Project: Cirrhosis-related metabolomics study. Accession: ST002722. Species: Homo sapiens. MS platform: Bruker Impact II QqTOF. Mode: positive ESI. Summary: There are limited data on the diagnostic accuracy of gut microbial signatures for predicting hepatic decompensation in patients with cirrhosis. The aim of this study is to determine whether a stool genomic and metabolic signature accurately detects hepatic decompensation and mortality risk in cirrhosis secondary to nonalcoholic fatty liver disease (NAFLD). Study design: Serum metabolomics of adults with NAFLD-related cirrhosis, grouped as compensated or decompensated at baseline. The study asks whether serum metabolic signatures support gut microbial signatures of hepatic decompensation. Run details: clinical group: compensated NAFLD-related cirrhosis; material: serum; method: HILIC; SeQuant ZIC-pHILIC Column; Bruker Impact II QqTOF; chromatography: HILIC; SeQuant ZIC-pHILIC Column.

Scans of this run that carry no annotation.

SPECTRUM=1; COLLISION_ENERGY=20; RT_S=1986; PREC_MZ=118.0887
Ion m/z | rel. int.
72.0845 | 1.00

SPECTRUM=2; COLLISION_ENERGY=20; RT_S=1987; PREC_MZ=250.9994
Ion m/z | rel. int.
223.9824 | 1.00
241.9936 | 0.67
196.9713 | 0.51

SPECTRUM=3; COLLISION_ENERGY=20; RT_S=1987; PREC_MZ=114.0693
Ion m/z | rel. int.
114.0707 | 1.00
70.0695 | 0.77

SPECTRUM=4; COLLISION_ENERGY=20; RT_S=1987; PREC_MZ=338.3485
Ion m/z | rel. int.
338.3484 | 1.00
90.0594 | 0.77

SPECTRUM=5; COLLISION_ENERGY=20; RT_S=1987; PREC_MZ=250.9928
Ion m/z | rel. int.
223.9827 | 1.00
241.9932 | 0.78
250.9948 | 0.40
196.9718 | 0.36

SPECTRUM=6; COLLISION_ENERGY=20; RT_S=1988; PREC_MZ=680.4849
Ion m/z | rel. int.
663.4672 | 1.00
664.4679 | 0.59
607.4042 | 0.28
665.4772 | 0.19
608.4005 | 0.10

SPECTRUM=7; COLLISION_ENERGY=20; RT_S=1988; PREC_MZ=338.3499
Ion m/z | rel. int.
90.0595 | 1.00
338.3451 | 0.98

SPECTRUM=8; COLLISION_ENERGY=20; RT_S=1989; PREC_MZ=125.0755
Ion m/z | rel. int.
125.0758 | 1.00

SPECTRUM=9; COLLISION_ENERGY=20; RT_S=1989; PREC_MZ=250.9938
Ion m/z | rel. int.
223.9826 | 1.00
241.9945 | 0.70
196.9718 | 0.54
250.9950 | 0.43

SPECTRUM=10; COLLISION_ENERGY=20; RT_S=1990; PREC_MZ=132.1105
Ion m/z | rel. int.
86.1001 | 1.00

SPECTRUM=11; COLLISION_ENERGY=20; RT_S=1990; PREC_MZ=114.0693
Ion m/z | rel. int.
114.0708 | 1.00

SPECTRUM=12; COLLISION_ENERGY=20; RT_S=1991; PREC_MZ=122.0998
Ion m/z | rel. int.
122.1013 | 1.00

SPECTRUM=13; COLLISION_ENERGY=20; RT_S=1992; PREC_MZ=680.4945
Ion m/z | rel. int.
663.4663 | 1.00
664.4680 | 0.55
607.4022 | 0.20
665.4714 | 0.15
608.4031 | 0.10

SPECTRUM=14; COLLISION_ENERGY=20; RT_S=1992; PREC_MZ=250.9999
Ion m/z | rel. int.
241.9942 | 1.00
223.9826 | 0.98
196.9719 | 0.38

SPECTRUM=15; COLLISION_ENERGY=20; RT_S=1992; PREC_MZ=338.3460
Ion m/z | rel. int.
338.3481 | 1.00
90.0590 | 0.76

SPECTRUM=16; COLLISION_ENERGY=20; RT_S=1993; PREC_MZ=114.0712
Ion m/z | rel. int.
114.0719 | 1.00
70.0686 | 0.90

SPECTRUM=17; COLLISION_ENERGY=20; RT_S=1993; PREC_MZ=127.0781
Ion m/z | rel. int.
125.0762 | 1.00
93.0616 | 0.85

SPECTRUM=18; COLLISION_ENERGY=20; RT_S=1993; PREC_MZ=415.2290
Ion m/z | rel. int.
119.0905 | 1.00

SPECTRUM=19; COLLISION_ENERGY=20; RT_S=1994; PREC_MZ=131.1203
Ion m/z | rel. int.
86.1005 | 1.00

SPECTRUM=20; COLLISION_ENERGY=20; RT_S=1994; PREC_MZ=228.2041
Ion m/z | rel. int.
95.0892 | 1.00
109.1060 | 0.59
81.0738 | 0.52
83.0897 | 0.48
67.0579 | 0.45

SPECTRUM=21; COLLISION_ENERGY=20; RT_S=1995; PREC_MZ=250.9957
Ion m/z | rel. int.
223.9827 | 1.00
241.9945 | 0.99
196.9722 | 0.56
250.9938 | 0.36

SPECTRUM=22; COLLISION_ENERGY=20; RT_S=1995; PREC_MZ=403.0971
Ion m/z | rel. int.
385.0903 | 1.00
403.0970 | 0.95

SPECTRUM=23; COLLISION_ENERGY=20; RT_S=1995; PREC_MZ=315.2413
Ion m/z | rel. int.
91.0583 | 1.00
315.2414 | 0.52
149.0282 | 0.29

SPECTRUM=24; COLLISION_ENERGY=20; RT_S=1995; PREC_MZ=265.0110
Ion m/z | rel. int.
250.9940 | 1.00
223.9832 | 0.66
241.9937 | 0.51
251.9901 | 0.31
196.9726 | 0.14

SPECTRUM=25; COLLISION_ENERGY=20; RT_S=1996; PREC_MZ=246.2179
Ion m/z | rel. int.
246.2119 | 1.00

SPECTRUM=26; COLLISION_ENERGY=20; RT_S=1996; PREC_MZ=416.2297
Ion m/z | rel. int.
119.0908 | 1.00

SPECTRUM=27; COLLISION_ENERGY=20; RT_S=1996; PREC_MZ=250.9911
Ion m/z | rel. int.
223.9835 | 1.00
241.9952 | 0.96
196.9734 | 0.51
250.9949 | 0.37

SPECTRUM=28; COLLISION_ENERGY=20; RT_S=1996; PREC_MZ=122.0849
Ion m/z | rel. int.
122.1019 | 1.00

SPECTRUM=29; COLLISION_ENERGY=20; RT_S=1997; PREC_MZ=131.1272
Ion m/z | rel. int.
86.1003 | 1.00

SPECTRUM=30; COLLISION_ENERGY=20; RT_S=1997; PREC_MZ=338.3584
Ion m/z | rel. int.
338.3461 | 1.00

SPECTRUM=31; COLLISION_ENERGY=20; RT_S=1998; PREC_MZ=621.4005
Ion m/z | rel. int.
621.4064 | 1.00

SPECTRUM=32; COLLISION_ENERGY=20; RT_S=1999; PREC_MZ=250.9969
Ion m/z | rel. int.
223.9825 | 1.00
241.9935 | 0.93
196.9716 | 0.53

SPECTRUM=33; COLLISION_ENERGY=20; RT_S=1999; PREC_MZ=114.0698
Ion m/z | rel. int.
114.0711 | 1.00
70.0689 | 0.68

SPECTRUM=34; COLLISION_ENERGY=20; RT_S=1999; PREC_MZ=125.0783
Ion m/z | rel. int.
125.0753 | 1.00

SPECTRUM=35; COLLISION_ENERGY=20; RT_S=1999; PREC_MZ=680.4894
Ion m/z | rel. int.
663.4664 | 1.00
664.4703 | 0.57
607.4006 | 0.27
665.4739 | 0.22
608.4060 | 0.11

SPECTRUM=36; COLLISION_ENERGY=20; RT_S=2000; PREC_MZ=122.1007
Ion m/z | rel. int.
122.1024 | 1.00

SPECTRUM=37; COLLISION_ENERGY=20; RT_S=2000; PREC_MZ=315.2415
Ion m/z | rel. int.
91.0586 | 1.00
315.2382 | 0.43
149.0285 | 0.37
297.2858 | 0.29

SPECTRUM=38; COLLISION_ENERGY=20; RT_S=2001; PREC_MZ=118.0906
Ion m/z | rel. int.
72.0845 | 1.00

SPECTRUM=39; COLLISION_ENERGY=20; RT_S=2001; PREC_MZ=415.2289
Ion m/z | rel. int.
119.0903 | 1.00

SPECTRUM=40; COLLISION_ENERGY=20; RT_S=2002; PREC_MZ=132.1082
Ion m/z | rel. int.
86.1006 | 1.00

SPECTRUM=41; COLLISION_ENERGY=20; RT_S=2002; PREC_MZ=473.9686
Ion m/z | rel. int.
464.9644 | 1.00
473.9688 | 0.77

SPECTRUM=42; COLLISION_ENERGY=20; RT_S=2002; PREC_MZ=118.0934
Ion m/z | rel. int.
72.0844 | 1.00

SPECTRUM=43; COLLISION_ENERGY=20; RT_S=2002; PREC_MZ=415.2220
Ion m/z | rel. int.
119.0906 | 1.00

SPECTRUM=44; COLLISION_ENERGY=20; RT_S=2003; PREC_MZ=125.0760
Ion m/z | rel. int.
125.0759 | 1.00

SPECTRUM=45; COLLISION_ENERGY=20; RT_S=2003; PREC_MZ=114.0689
Ion m/z | rel. int.
114.0708 | 1.00
70.0685 | 0.62

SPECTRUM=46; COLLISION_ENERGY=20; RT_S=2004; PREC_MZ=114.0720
Ion m/z | rel. int.
114.0714 | 1.00
70.0689 | 0.58

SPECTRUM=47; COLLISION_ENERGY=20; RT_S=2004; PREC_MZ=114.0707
Ion m/z | rel. int.
114.0716 | 1.00
70.0689 | 0.88

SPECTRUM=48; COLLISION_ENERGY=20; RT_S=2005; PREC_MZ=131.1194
Ion m/z | rel. int.
86.1000 | 1.00
131.1214 | 0.28
84.0841 | 0.20

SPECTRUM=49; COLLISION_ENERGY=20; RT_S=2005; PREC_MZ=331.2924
Ion m/z | rel. int.
91.0580 | 1.00
149.0280 | 0.45

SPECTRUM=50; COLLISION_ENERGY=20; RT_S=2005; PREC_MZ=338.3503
Ion m/z | rel. int.
338.3497 | 1.00
90.0589 | 0.81

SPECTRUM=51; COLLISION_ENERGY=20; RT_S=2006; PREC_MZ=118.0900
Ion m/z | rel. int.
72.0847 | 1.00
